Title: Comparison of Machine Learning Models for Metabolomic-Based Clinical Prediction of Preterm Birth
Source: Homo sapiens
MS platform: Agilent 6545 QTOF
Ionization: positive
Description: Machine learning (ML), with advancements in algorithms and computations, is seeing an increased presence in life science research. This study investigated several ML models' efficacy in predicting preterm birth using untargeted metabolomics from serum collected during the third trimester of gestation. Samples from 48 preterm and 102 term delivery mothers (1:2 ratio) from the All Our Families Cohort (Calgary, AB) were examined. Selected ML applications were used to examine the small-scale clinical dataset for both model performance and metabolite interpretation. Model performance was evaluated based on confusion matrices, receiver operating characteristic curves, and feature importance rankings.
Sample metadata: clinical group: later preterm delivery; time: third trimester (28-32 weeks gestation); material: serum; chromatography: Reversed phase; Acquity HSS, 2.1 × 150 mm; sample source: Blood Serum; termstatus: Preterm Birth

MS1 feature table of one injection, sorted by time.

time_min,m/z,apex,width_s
7.42,57.069,1.9e3,9
7.42,129.057,6.2e2,9
7.43,240.129,2.7e3,4
7.43,188.000,2.6e3,7
7.43,248.117,2.3e3,4
7.43,357.192,1.1e3,4
7.43,260.931,7.0e2,4
7.43,481.274,3.5e3,4
7.43,263.123,2.3e3,8
7.43,388.087,2.2e3,5
7.43,356.194,2.0e3,4
7.43,190.001,2.0e3,6
7.43,183.069,1.5e3,4
7.43,475.256,1.5e3,4
7.43,366.179,1.2e3,6
7.43,405.078,1.2e3,6
7.43,374.166,8.0e2,4
7.43,364.116,7.8e2,7
7.43,401.218,7.1e2,4
7.43,456.784,6.9e2,4
7.43,399.184,6.1e2,5
7.43,574.172,6.1e2,5
7.44,247.119,4.7e3,4
7.44,349.204,4.0e3,4
7.44,230.143,3.1e3,5
7.44,371.097,3.0e3,5
7.44,355.194,2.1e3,4
7.44,109.101,1.8e3,7
7.44,325.093,1.3e3,6
7.44,319.082,1.2e3,6
7.44,257.106,1.1e3,6
7.44,243.941,1.1e3,4
7.44,488.225,1.0e3,4
7.44,511.232,9.5e2,4
7.44,145.122,8.1e2,4
7.44,367.125,7.6e2,4
7.44,359.183,7.0e2,9
7.44,376.183,7.0e2,6
7.44,245.620,6.5e2,4
7.44,623.228,6.1e2,4
7.45,107.967,3.1e3,4
7.45,365.124,1.5e3,4
7.45,512.202,1.3e3,5
7.45,369.188,1.3e3,9
7.45,482.738,1.3e3,3
7.45,223.049,1.0e3,4
7.45,373.663,9.7e2,5
7.45,606.238,8.0e2,4
7.45,248.618,7.6e2,4
7.45,231.143,6.4e2,5
7.45,456.283,1.5e3,4
7.45,270.278,1.1e3,5
7.45,259.137,9.4e2,3
7.45,331.234,8.2e2,3
7.45,321.083,8.0e2,6
7.45,589.248,6.5e2,5
7.45,456.075,6.4e2,5
7.45,287.131,6.2e2,6
7.46,276.156,1.8e3,4
7.46,425.176,1.0e3,3
7.46,350.218,1.0e3,3
7.46,191.995,9.7e2,5
7.47,309.126,4.1e3,7
7.47,150.071,2.8e3,9
7.47,245.115,2.3e3,4
7.47,170.083,2.2e3,9
7.47,290.268,1.5e3,5
7.48,318.075,1.5e3,10
7.48,392.728,1.4e3,4
7.48,349.156,1.7e3,7
7.48,289.140,1.2e3,4
7.48,313.096,9.0e2,9
7.48,185.154,8.2e2,4
7.48,151.566,6.5e2,7
7.48,155.106,6.4e2,4
7.49,310.200,1.3e3,4
7.49,409.181,1.3e3,6
7.49,369.223,9.1e2,4
7.49,385.182,7.6e2,6
7.49,211.169,6.6e2,4
7.49,172.028,2.0e3,9
7.49,355.171,1.0e3,5
7.49,292.189,9.1e2,4
7.49,343.206,6.3e2,8
7.50,259.132,9.8e2,4
7.50,313.197,8.9e2,7
7.50,235.130,8.9e2,13
7.50,387.233,7.9e2,8
7.50,365.155,6.9e2,6
7.51,293.134,1.8e3,6
7.51,315.177,1.1e3,6
7.51,251.124,2.7e3,10
7.51,175.080,1.1e3,10
7.52,263.161,2.7e3,4
7.52,293.171,1.5e3,8
7.52,311.146,1.3e3,6
7.52,359.202,1.1e3,6
7.52,247.125,9.8e2,2
7.52,403.229,8.8e2,8
7.52,332.257,1.3e3,6
7.52,354.239,1.3e3,4
7.52,261.169,1.1e3,4
7.52,229.142,6.2e2,4
7.53,243.158,1.7e3,4
7.53,277.140,1.4e3,5
7.54,211.131,1.6e3,4
7.54,233.105,1.6e3,3
7.54,295.187,8.1e2,5
7.54,288.253,1.9e3,4
7.54,481.814,7.0e2,8
7.56,550.330,1.9e3,9
7.56,462.780,1.2e3,10
7.56,473.300,7.1e2,10
7.56,272.257,6.9e2,4
7.56,547.853,6.2e2,7
7.57,440.265,3.1e3,9
7.57,184.169,2.8e3,4
7.57,681.437,1.4e3,9
7.57,212.088,6.6e2,4
7.57,462.278,3.2e3,9
7.57,484.291,3.0e3,9
7.57,528.318,2.2e3,9
7.57,367.210,1.4e3,4
7.57,244.263,1.3e3,4
7.57,309.144,6.7e2,5
7.57,594.858,6.4e2,8
7.58,393.187,1.7e3,4
7.58,572.344,1.3e3,9
7.58,593.384,7.4e2,11
7.58,440.767,1.3e3,10
7.58,769.489,9.0e2,10
7.58,503.827,7.2e2,8
7.58,813.515,6.1e2,10
7.59,418.252,3.2e3,9
7.59,506.305,2.4e3,10
7.59,396.239,2.1e3,9
7.59,259.093,1.6e3,4
7.59,528.819,1.2e3,9
7.59,725.463,1.1e3,10
7.59,594.357,1.0e3,8
7.59,459.800,7.5e2,10
7.59,410.288,6.1e2,3
7.59,219.135,6.0e2,13
7.59,302.214,3.3e3,3
7.59,550.832,1.0e3,9
7.60,616.369,8.4e2,9
7.61,239.124,3.1e3,4
7.61,374.226,1.2e3,9
7.61,148.562,1.1e3,4
7.61,637.411,1.1e3,9
7.61,396.741,9.8e2,9
7.61,199.132,9.0e2,4
7.61,239.161,6.1e2,4
7.62,405.250,6.6e2,2
7.64,281.135,1.3e3,7
7.64,289.177,7.2e2,3
7.64,409.217,1.5e3,5
7.65,335.181,1.4e3,4
7.65,282.167,7.5e2,4
7.65,288.288,6.4e2,3
7.66,172.169,1.0e3,4
7.67,505.333,2.8e3,7
7.67,68.993,1.7e3,66
7.67,306.203,1.0e3,3
7.67,491.281,7.6e2,12
7.67,286.143,1.9e3,3
7.67,469.268,7.5e2,10
7.68,284.221,1.1e3,3
7.68,395.202,9.0e2,7
7.68,98.096,1.5e3,4
7.68,447.255,7.6e2,19
7.68,535.307,6.3e2,13
7.69,267.158,2.8e3,4
7.69,277.140,1.3e3,7
7.69,203.088,8.6e2,4
7.69,182.575,2.7e3,4
7.69,329.132,9.4e2,3
7.69,383.166,6.3e2,6
7.70,315.215,1.9e3,7
7.70,289.140,1.5e3,3
7.71,343.294,2.7e3,3
7.71,206.117,9.9e2,4
7.71,181.122,9.6e2,3
7.72,203.104,1.8e3,4
7.72,160.956,6.2e2,84
7.72,285.257,3.3e3,3
7.72,279.156,2.3e3,5
7.72,519.293,8.9e2,3
7.73,253.141,1.0e3,5
7.73,270.278,8.1e2,6
7.73,425.242,6.4e2,11
7.73,268.188,1.8e3,8
7.73,231.062,1.1e3,4
7.74,237.145,1.2e3,6
7.74,259.093,4.5e3,4
7.74,271.189,2.9e3,3
7.74,297.130,9.3e2,4
7.75,289.200,3.1e3,3
7.75,184.590,1.3e3,3
7.75,333.164,9.6e2,6
7.75,471.218,7.3e2,4
7.75,208.133,2.3e3,4
7.75,423.197,1.6e3,4
7.75,304.283,1.5e3,4
7.75,265.186,8.2e2,2
7.75,164.077,6.6e2,4
7.76,180.102,7.6e2,4
7.77,365.168,7.5e2,3
7.77,329.194,6.2e2,4
7.78,347.145,6.2e2,4
7.79,89.507,1.9e3,89
7.79,255.167,1.6e3,4
7.82,281.172,9.9e2,14
7.83,172.170,1.5e3,4
7.83,283.151,1.1e3,9
7.83,235.130,9.8e2,12
7.83,200.604,6.9e2,4
7.83,132.003,1.7e3,85
7.83,313.161,1.6e3,4
7.83,180.091,9.1e2,3
7.84,309.165,7.4e2,7
7.84,405.186,1.3e3,4
7.85,180.136,2.3e3,4
7.85,391.207,1.1e3,5
7.85,253.176,2.9e3,4
7.85,293.134,6.5e2,12
7.86,251.124,2.1e3,4
7.86,393.187,1.6e3,4
7.86,443.262,7.3e2,4
7.86,351.214,7.0e2,4
7.86,667.417,6.7e2,12
7.86,645.390,6.7e2,9
7.86,119.067,6.6e2,4
7.86,250.114,1.3e3,4
7.86,461.272,8.1e2,4
7.87,304.283,2.0e3,4
7.87,209.114,7.8e2,10
7.88,411.197,2.5e3,4
7.88,200.164,1.1e3,4
7.88,247.166,1.1e3,5
7.89,101.950,1.4e3,129
7.89,601.866,8.0e2,9
7.89,84.960,1.6e3,131
7.89,397.182,8.3e2,5
7.90,535.827,1.1e3,10
7.90,337.161,9.8e2,5
7.90,223.063,8.6e2,3
7.90,623.879,6.2e2,9
7.90,579.363,2.2e3,11
7.91,557.338,1.7e3,10
7.91,601.364,1.2e3,10
7.91,536.342,7.5e2,12
7.91,486.361,6.4e2,10
7.91,359.239,2.8e3,10
7.91,322.200,1.3e3,3
7.91,357.166,1.3e3,4
7.91,186.956,1.2e3,84
7.91,579.853,1.0e3,9
7.91,226.120,6.8e2,4
7.92,623.389,1.4e3,11
7.92,442.335,6.4e2,10
7.93,513.814,1.2e3,10
7.93,439.192,1.0e3,4
7.93,295.150,9.8e2,5
7.93,532.848,6.1e2,9
7.93,535.338,3.6e3,10
7.93,583.253,7.8e2,4
7.94,513.312,2.2e3,10
7.95,633.254,1.0e3,3
7.95,259.533,7.1e2,2
7.95,238.179,6.5e2,4
7.95,179.014,2.0e3,4
7.95,328.150,1.9e3,3
7.95,347.040,1.9e3,3
7.95,459.067,1.1e3,4
7.95,150.513,9.8e2,4
7.95,125.005,6.4e2,4
7.96,238.020,4.3e3,3
7.96,219.047,3.2e3,4
7.96,150.016,2.6e3,5
7.96,315.213,1.7e3,6
7.96,129.001,1.3e3,4
7.96,345.202,1.2e3,7
7.96,158.519,1.2e3,5
7.96,175.024,9.6e2,4
7.96,180.011,9.5e2,4
7.96,171.026,7.1e2,5
7.96,321.166,4.5e3,3
7.96,178.013,2.4e3,4
7.96,180.963,1.9e3,4
7.96,469.788,1.1e3,11
7.96,448.294,1.1e3,12
7.96,339.176,9.8e2,6
7.96,319.988,6.6e2,4
7.97,413.135,1.0e3,7
7.97,236.073,8.5e2,5
7.97,343.197,8.3e2,3
7.97,375.212,6.5e2,8
7.97,249.109,6.3e2,4
7.98,491.801,1.2e3,10
7.98,162.038,1.0e3,4
7.98,292.187,6.9e2,4
7.98,298.200,6.4e2,5
7.98,447.775,1.0e3,9
7.98,225.196,7.9e2,4
7.98,325.161,6.2e2,10
7.99,385.221,2.9e3,4
7.99,469.286,2.6e3,11
7.99,289.176,1.3e3,4
7.99,212.088,1.3e3,4
7.99,402.247,6.1e2,4
8.00,425.761,7.4e2,11
8.00,172.169,2.3e3,4
8.00,286.273,1.9e3,4
8.02,379.171,1.1e3,6
8.02,205.120,8.2e2,4
8.02,251.161,6.3e2,8
8.02,294.202,7.4e2,4
8.02,299.123,6.5e2,4
8.04,255.158,2.3e3,3
8.04,425.260,1.9e3,11
8.04,265.103,1.2e3,4
8.05,81.520,6.5e2,74
8.06,247.129,1.2e3,4
8.07,142.976,1.1e3,129
8.07,498.289,6.4e2,10
8.08,275.184,6.6e2,4
8.09,332.182,1.4e3,4
8.09,261.108,7.1e2,5
8.09,289.140,2.0e3,4
8.09,249.145,1.8e3,10
8.10,353.192,1.2e3,5
8.11,461.270,8.2e2,7
8.11,307.187,4.7e3,4
8.11,505.296,6.1e2,9
8.12,178.122,1.3e3,4
8.12,402.247,9.0e2,3
8.12,349.161,7.7e2,6
8.12,232.601,6.8e2,5
8.12,367.209,2.7e3,8
8.13,385.221,2.2e3,4
8.13,212.088,1.7e3,4
8.13,417.244,9.7e2,6
8.13,330.166,9.2e2,4
8.14,425.213,3.9e3,4
8.14,265.103,2.3e3,3
8.15,156.578,7.7e2,3
8.16,286.273,4.0e3,4
8.17,233.114,1.7e3,5
8.17,471.946,6.1e2,11
8.18,298.236,1.0e3,3
8.19,157.083,8.8e2,104
8.19,320.218,8.8e2,4
8.19,299.182,2.4e3,3
8.19,397.181,7.8e2,13
8.19,307.150,6.4e2,7
8.20,302.304,1.5e3,4
8.20,351.176,8.8e2,4
8.20,652.398,7.8e2,10
8.20,414.298,1.1e3,3
8.20,285.064,1.0e3,4
8.20,373.218,9.3e2,4
8.20,140.067,8.9e2,20
8.21,472.301,2.3e3,3
8.21,432.309,9.4e2,3
8.21,630.886,6.8e2,9
8.21,257.070,6.5e2,4
8.21,244.638,6.3e2,3
8.21,450.320,1.1e3,4
8.21,325.283,6.2e2,3
8.22,347.265,1.3e3,3
8.22,61.007,7.6e2,24
8.22,263.161,3.7e3,6
8.22,421.181,1.2e3,4
8.23,299.145,8.5e2,8
8.23,147.030,8.5e2,121
8.23,330.245,6.5e2,3
8.23,255.098,1.2e3,4
8.23,630.385,1.0e3,11
8.24,240.120,1.4e3,5
8.24,309.130,7.5e2,4
8.25,155.570,1.3e3,4
8.25,233.151,8.1e2,8
8.25,563.374,2.0e3,8
8.25,275.122,1.8e3,4
8.25,248.162,8.6e2,4
8.26,253.140,2.4e3,4
8.26,213.148,1.6e3,4
8.26,608.372,1.4e3,11
8.26,586.861,9.7e2,10
8.26,305.171,8.8e2,6
8.26,343.207,6.2e2,6
8.26,387.178,2.1e3,4
8.27,564.346,1.7e3,11
8.27,425.134,1.3e3,4
8.27,404.205,1.7e3,4
8.27,189.090,7.0e2,3
8.28,586.359,1.5e3,10
8.28,440.265,6.1e2,15
8.28,542.333,1.9e3,10
